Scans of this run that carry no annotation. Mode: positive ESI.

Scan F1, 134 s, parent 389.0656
{"mass_to_charge": [116.969, 134.978, 152.990, 195.036, 329.005, 371.056, 389.066],
 "RelativeIntensity": [33.1, 4.1, 2.8, 100.0, 1.9, 17.3, 5.7]}

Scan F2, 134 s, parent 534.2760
{"mass_to_charge": [125.001, 184.073, 244.997, 321.033, 335.173, 377.087, 431.777, 433.152, 489.205, 534.276],
 "RelativeIntensity": [23.4, 98.0, 9.3, 10.8, 6.0, 17.4, 4.6, 100.0, 10.1, 79.1]}

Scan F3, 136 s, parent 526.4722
{"mass_to_charge": [86.098, 125.001, 184.074, 185.077, 186.078, 343.310, 508.369, 524.719],
 "RelativeIntensity": [2.5, 4.2, 100.0, 48.1, 32.9, 1.1, 8.6, 1.3]}

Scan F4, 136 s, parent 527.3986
{"mass_to_charge": [60.083, 86.099, 87.102, 125.000, 184.073, 185.077, 186.078, 187.082, 457.181, 509.370],
 "RelativeIntensity": [2.5, 4.4, 2.8, 7.1, 100.0, 60.6, 71.7, 14.6, 2.6, 10.2]}

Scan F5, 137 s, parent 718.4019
{"mass_to_charge": [184.073, 506.360, 522.713, 524.372, 718.402],
 "RelativeIntensity": [32.0, 3.2, 1.5, 100.0, 19.0]}

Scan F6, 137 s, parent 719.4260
{"mass_to_charge": [184.074, 185.077, 507.366, 523.721, 524.369, 525.374],
 "RelativeIntensity": [32.3, 6.7, 4.2, 1.6, 23.9, 100.0]}

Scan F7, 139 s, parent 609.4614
{"mass_to_charge": [86.098, 184.072, 198.089, 232.982, 415.211, 489.223, 538.383, 549.262, 549.354, 609.461],
 "RelativeIntensity": [16.4, 2.4, 3.5, 6.3, 12.5, 42.8, 4.3, 5.0, 5.6, 100.0]}

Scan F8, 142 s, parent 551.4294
{"mass_to_charge": [104.110, 184.075, 185.078, 295.196, 313.206, 341.309, 342.312, 491.229, 507.361, 533.382],
 "RelativeIntensity": [5.1, 99.2, 27.0, 100.0, 7.1, 5.5, 9.2, 63.4, 20.3, 6.9]}

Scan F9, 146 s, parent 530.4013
{"mass_to_charge": [104.108, 125.001, 161.018, 166.063, 184.074, 341.306, 427.282, 471.307, 506.357, 528.700],
 "RelativeIntensity": [12.7, 13.3, 6.3, 6.6, 34.1, 17.8, 15.4, 100.0, 8.9, 8.2]}

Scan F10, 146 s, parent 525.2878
{"mass_to_charge": [86.099, 104.109, 105.112, 125.001, 184.075, 185.077, 342.310, 506.362, 507.366, 523.718],
 "RelativeIntensity": [5.3, 23.7, 6.4, 8.8, 100.0, 30.1, 5.9, 4.1, 44.2, 4.9]}

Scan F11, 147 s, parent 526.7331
{"mass_to_charge": [86.099, 104.109, 105.112, 125.001, 184.075, 185.077, 186.079, 343.313, 508.368, 524.716],
 "RelativeIntensity": [5.7, 27.5, 10.9, 9.1, 100.0, 47.7, 33.6, 6.3, 62.1, 7.2]}

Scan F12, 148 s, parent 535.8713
{"mass_to_charge": [86.098, 104.109, 240.103, 448.296, 490.320, 491.324, 491.338, 506.361, 507.367, 526.853],
 "RelativeIntensity": [20.9, 71.1, 25.9, 22.3, 45.1, 37.8, 21.0, 100.0, 49.8, 30.6]}

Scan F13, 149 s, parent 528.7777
{"mass_to_charge": [104.110, 105.113, 124.999, 127.001, 184.074, 185.077, 186.079, 187.079, 188.082, 510.375],
 "RelativeIntensity": [22.1, 20.5, 14.5, 10.3, 68.3, 60.5, 96.2, 27.3, 18.4, 100.0]}

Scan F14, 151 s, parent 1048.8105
{"mass_to_charge": [184.074, 506.362, 507.365, 524.372, 525.376, 627.472, 628.475, 1045.409],
 "RelativeIntensity": [15.9, 11.9, 11.5, 100.0, 98.0, 10.8, 15.3, 25.7]}

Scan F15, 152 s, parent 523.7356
{"mass_to_charge": [86.099, 104.108, 124.999, 166.060, 184.074, 258.109, 341.307, 447.285, 506.362, 507.374],
 "RelativeIntensity": [2.1, 19.3, 3.7, 1.2, 100.0, 3.6, 7.1, 5.2, 68.8, 2.0]}

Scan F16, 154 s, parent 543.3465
{"mass_to_charge": [104.108, 162.947, 341.306, 459.219, 503.239, 506.289, 506.362, 513.808, 541.632, 543.348],
 "RelativeIntensity": [9.6, 1.4, 3.4, 4.1, 1.4, 2.7, 11.4, 6.8, 1.5, 100.0]}

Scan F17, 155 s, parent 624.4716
{"mass_to_charge": [104.108, 184.073, 185.075, 447.217, 504.249, 504.304, 508.296, 524.372, 564.319, 624.473],
 "RelativeIntensity": [6.3, 23.0, 4.9, 4.5, 5.3, 5.5, 6.9, 100.0, 8.4, 15.9]}

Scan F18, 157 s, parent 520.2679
{"mass_to_charge": [184.073, 192.957, 321.034, 377.088, 403.200, 459.217, 477.226, 479.195, 503.225, 520.274],
 "RelativeIntensity": [16.4, 9.6, 36.3, 39.7, 9.3, 52.3, 8.9, 63.9, 15.6, 100.0]}

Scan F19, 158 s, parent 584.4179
{"mass_to_charge": [163.112, 164.116, 203.143, 219.174, 220.178, 511.302, 526.376, 567.364],
 "RelativeIntensity": [1.8, 1.2, 2.1, 100.0, 72.9, 1.6, 2.8, 2.7]}

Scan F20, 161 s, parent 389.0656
{"mass_to_charge": [116.969, 134.979, 152.990, 195.036, 329.009, 371.056, 389.067],
 "RelativeIntensity": [34.8, 4.6, 2.3, 100.0, 1.5, 14.7, 4.6]}

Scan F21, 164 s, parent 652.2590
{"mass_to_charge": [184.073, 185.069],
 "RelativeIntensity": [100.0, 13.0]}

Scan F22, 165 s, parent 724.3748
{"mass_to_charge": [88.077, 637.303, 659.287, 706.317, 724.373],
 "RelativeIntensity": [12.8, 7.2, 1.2, 3.8, 100.0]}

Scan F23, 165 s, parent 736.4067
{"mass_to_charge": [100.113, 326.102, 618.178, 637.308, 638.302, 714.270, 727.319, 734.049, 736.414],
 "RelativeIntensity": [15.6, 1.0, 1.9, 4.3, 1.9, 2.5, 1.5, 3.1, 100.0]}

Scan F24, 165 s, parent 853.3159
{"mass_to_charge": [217.018, 617.177, 659.288, 659.341, 660.278, 758.259, 793.245, 793.334, 817.271, 853.318],
 "RelativeIntensity": [27.9, 0.9, 48.1, 1.8, 0.8, 0.7, 1.1, 1.0, 0.5, 100.0]}

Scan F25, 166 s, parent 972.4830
{"mass_to_charge": [525.180, 581.242, 637.308, 654.332, 972.488],
 "RelativeIntensity": [1.7, 12.6, 100.0, 28.5, 23.4]}

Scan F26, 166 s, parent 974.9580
{"mass_to_charge": [581.245, 635.300, 637.308, 638.311, 640.317, 641.340, 654.341, 659.291, 966.484, 974.957],
 "RelativeIntensity": [15.8, 2.8, 100.0, 10.8, 1.6, 2.1, 20.7, 71.9, 1.7, 75.5]}

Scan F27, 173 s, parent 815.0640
{"mass_to_charge": [324.904, 427.014, 445.031, 500.921, 560.978, 601.115, 603.030, 621.040, 797.063, 815.067],
 "RelativeIntensity": [9.7, 53.3, 6.6, 2.2, 3.2, 2.6, 95.3, 100.0, 59.9, 53.5]}

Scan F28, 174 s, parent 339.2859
{"mass_to_charge": [69.072, 71.065, 84.079, 84.087, 95.090, 97.098, 143.154, 158.995, 218.994, 256.967],
 "RelativeIntensity": [7.2, 19.4, 10.5, 10.5, 16.8, 11.3, 27.5, 32.6, 8.5, 100.0]}

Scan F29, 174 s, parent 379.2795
{"mass_to_charge": [55.075, 57.072, 84.083, 101.060, 143.154, 149.026, 249.079, 257.013, 258.951, 296.188],
 "RelativeIntensity": [7.0, 10.8, 10.9, 8.4, 49.3, 100.0, 15.0, 15.2, 11.5, 8.2]}

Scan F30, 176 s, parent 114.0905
{"mass_to_charge": [55.058, 67.059, 69.072, 77.040, 79.055, 86.067, 96.083, 114.093],
 "RelativeIntensity": [6.9, 3.8, 17.3, 15.3, 8.3, 6.5, 12.5, 100.0]}

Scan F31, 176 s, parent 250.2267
{"mass_to_charge": [83.066, 84.087, 124.088, 149.077, 166.133, 166.156, 167.125, 167.146, 208.181, 250.228],
 "RelativeIntensity": [5.5, 2.2, 48.0, 5.8, 67.2, 9.3, 1.5, 8.5, 100.0, 90.3]}

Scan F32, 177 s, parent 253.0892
{"mass_to_charge": [59.064, 88.937, 114.953, 116.969, 134.979, 152.989, 195.036, 197.127, 253.090],
 "RelativeIntensity": [44.7, 2.5, 2.6, 77.2, 6.0, 3.2, 100.0, 1.2, 9.4]}

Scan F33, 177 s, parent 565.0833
{"mass_to_charge": [116.969, 195.037, 252.956, 268.950, 310.998, 329.009, 353.044, 369.891, 371.056, 565.083],
 "RelativeIntensity": [3.2, 25.6, 1.4, 4.1, 5.4, 13.9, 2.6, 2.6, 100.0, 8.2]}

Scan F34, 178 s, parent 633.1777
{"mass_to_charge": [498.151, 555.140, 556.159, 557.169, 560.146, 571.179, 573.167, 615.173, 616.181, 633.177],
 "RelativeIntensity": [28.2, 8.1, 10.9, 6.4, 14.3, 26.8, 6.7, 12.4, 29.4, 100.0]}

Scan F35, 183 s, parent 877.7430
{"mass_to_charge": [575.509, 576.512, 577.521, 578.525, 579.535, 580.538, 597.488, 599.508, 603.539, 604.539],
 "RelativeIntensity": [14.9, 15.6, 64.6, 100.0, 12.1, 15.9, 8.2, 10.2, 35.5, 72.8]}

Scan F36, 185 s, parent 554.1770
{"mass_to_charge": [207.033, 223.064, 266.999, 281.052, 297.081, 315.101, 355.071, 371.101, 537.153, 554.176],
 "RelativeIntensity": [12.7, 29.3, 24.5, 21.4, 10.8, 4.2, 79.3, 100.0, 9.4, 16.4]}

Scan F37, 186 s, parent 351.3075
{"mass_to_charge": [81.071, 99.059, 111.120, 115.100, 126.094, 127.090, 167.121, 195.031, 207.993, 351.311],
 "RelativeIntensity": [2.5, 8.4, 3.0, 3.0, 1.6, 12.7, 7.3, 9.8, 8.1, 100.0]}

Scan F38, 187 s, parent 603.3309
{"mass_to_charge": [59.065, 184.073, 195.035, 351.341, 435.162, 467.196, 541.248, 545.280, 585.159, 603.336],
 "RelativeIntensity": [8.1, 2.4, 4.6, 3.4, 13.1, 1.9, 14.6, 8.4, 6.5, 100.0]}

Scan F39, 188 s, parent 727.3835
{"mass_to_charge": [59.063, 667.157],
 "RelativeIntensity": [84.3, 100.0]}

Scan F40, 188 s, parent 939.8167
{"mass_to_charge": [59.064, 921.498, 939.810],
 "RelativeIntensity": [4.4, 2.1, 100.0]}

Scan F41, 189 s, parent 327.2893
{"mass_to_charge": [57.036, 57.075, 59.065, 71.092, 77.038, 81.074, 95.084, 152.062, 215.027, 327.289],
 "RelativeIntensity": [2.8, 9.8, 11.4, 3.1, 4.9, 5.0, 1.8, 6.8, 21.7, 100.0]}

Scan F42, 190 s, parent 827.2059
{"mass_to_charge": [571.186, 573.179, 574.163, 615.173, 617.181, 632.180, 633.175, 649.185, 809.098, 827.206],
 "RelativeIntensity": [7.2, 2.0, 2.8, 2.8, 7.0, 10.9, 77.7, 2.6, 3.3, 100.0]}

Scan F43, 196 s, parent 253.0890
{"mass_to_charge": [59.064, 88.938, 114.952, 116.969, 134.978, 152.989, 177.028, 195.036, 253.089],
 "RelativeIntensity": [43.4, 2.7, 2.4, 78.1, 6.7, 3.0, 1.2, 100.0, 8.5]}

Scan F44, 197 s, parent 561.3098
{"mass_to_charge": [195.034, 217.017, 305.237, 367.282, 487.173, 501.222, 501.277, 519.322, 520.254, 561.314],
 "RelativeIntensity": [1.0, 100.0, 3.5, 5.7, 2.2, 5.0, 14.5, 1.7, 1.7, 31.7]}

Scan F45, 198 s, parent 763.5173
{"mass_to_charge": [309.211, 383.249, 401.257, 419.222, 569.309, 635.489, 653.503, 705.464, 727.541, 763.514],
 "RelativeIntensity": [19.5, 8.3, 16.0, 10.1, 5.2, 8.1, 10.9, 9.8, 23.6, 100.0]}

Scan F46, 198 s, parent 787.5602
{"mass_to_charge": [309.215, 383.245, 443.271, 635.489, 635.499, 653.510, 727.490, 727.535, 727.578, 787.561],
 "RelativeIntensity": [21.8, 9.4, 56.8, 5.2, 6.0, 4.4, 6.5, 25.8, 5.4, 100.0]}

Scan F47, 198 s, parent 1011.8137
{"mass_to_charge": [309.207, 309.228, 635.462, 635.503, 653.501, 667.520, 727.535, 727.558, 989.787, 1011.817],
 "RelativeIntensity": [3.3, 2.3, 2.2, 3.9, 5.0, 100.0, 6.2, 2.9, 2.1, 85.3]}

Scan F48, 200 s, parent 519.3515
{"mass_to_charge": [148.892, 232.985, 235.076, 461.297],
 "RelativeIntensity": [30.0, 100.0, 37.7, 17.6]}

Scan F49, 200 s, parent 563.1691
{"mass_to_charge": [53.042, 117.010, 371.043, 371.062, 481.222, 499.229, 503.284, 533.156, 563.175],
 "RelativeIntensity": [3.8, 22.5, 12.7, 7.6, 13.0, 2.9, 8.8, 33.4, 100.0]}

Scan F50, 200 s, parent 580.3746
{"mass_to_charge": [116.970, 195.036, 219.175, 386.244, 481.227, 520.260, 520.386, 524.384, 539.180, 539.240],
 "RelativeIntensity": [7.8, 100.0, 18.2, 5.4, 6.8, 18.9, 9.5, 4.8, 3.2, 20.3]}

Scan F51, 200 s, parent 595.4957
{"mass_to_charge": [195.034, 217.018, 289.076, 401.193, 401.226, 488.064, 535.233],
 "RelativeIntensity": [2.6, 3.6, 8.3, 100.0, 11.8, 2.7, 5.6]}

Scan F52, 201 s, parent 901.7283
{"mass_to_charge": [600.511, 601.520, 602.524, 603.535, 604.539, 839.492, 841.475, 884.760, 884.789, 901.731],
 "RelativeIntensity": [4.4, 23.7, 46.3, 19.2, 35.1, 3.0, 7.9, 5.4, 7.1, 100.0]}

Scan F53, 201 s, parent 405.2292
{"mass_to_charge": [116.969, 195.037, 322.214, 322.232, 323.227, 341.238, 341.257, 364.217, 364.251, 405.231],
 "RelativeIntensity": [5.7, 21.2, 4.8, 2.1, 100.0, 6.5, 2.1, 2.2, 5.8, 17.2]}

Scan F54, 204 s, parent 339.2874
{"mass_to_charge": [84.082, 98.979, 115.035, 195.034, 256.162, 256.966, 283.166, 297.991, 304.225, 339.289],
 "RelativeIntensity": [3.4, 7.4, 2.7, 1.7, 6.0, 29.5, 4.2, 2.1, 6.5, 100.0]}

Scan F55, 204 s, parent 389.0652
{"mass_to_charge": [116.968, 134.979, 152.990, 195.036, 329.008, 371.057, 389.065],
 "RelativeIntensity": [32.8, 4.9, 2.5, 100.0, 1.3, 17.7, 5.6]}

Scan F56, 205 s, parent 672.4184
{"mass_to_charge": [116.969, 140.071, 195.036, 414.377, 442.366, 460.381, 478.392, 614.175, 670.312, 672.419],
 "RelativeIntensity": [2.5, 2.0, 21.7, 3.1, 7.1, 24.8, 100.0, 4.6, 1.7, 51.6]}

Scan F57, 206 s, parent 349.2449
{"mass_to_charge": [95.063, 137.041, 165.108, 195.051, 207.150, 307.170, 331.948, 349.242],
 "RelativeIntensity": [2.7, 6.5, 5.3, 17.4, 41.8, 7.3, 7.6, 100.0]}

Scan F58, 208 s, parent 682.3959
{"mass_to_charge": [59.065, 297.126, 353.187, 488.400, 525.214, 581.279, 622.186, 622.219, 637.344, 682.402],
 "RelativeIntensity": [7.3, 3.3, 9.0, 2.6, 5.1, 16.4, 3.6, 3.6, 89.7, 100.0]}

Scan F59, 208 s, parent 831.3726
{"mass_to_charge": [116.968, 195.037, 441.976, 557.155, 616.173, 618.002, 619.007, 637.345, 813.037, 831.374],
 "RelativeIntensity": [2.5, 25.1, 2.1, 2.8, 19.9, 3.0, 6.2, 20.2, 2.5, 100.0]}

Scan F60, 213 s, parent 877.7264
{"mass_to_charge": [576.509, 577.522, 578.524, 579.536, 580.544, 597.491, 599.502, 603.535, 604.540, 877.727],
 "RelativeIntensity": [1.3, 5.2, 10.1, 1.0, 1.5, 1.6, 0.9, 2.7, 6.4, 100.0]}

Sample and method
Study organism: Homo sapiens/Rattus norvegicus
Method: QTOF positive mode
Project: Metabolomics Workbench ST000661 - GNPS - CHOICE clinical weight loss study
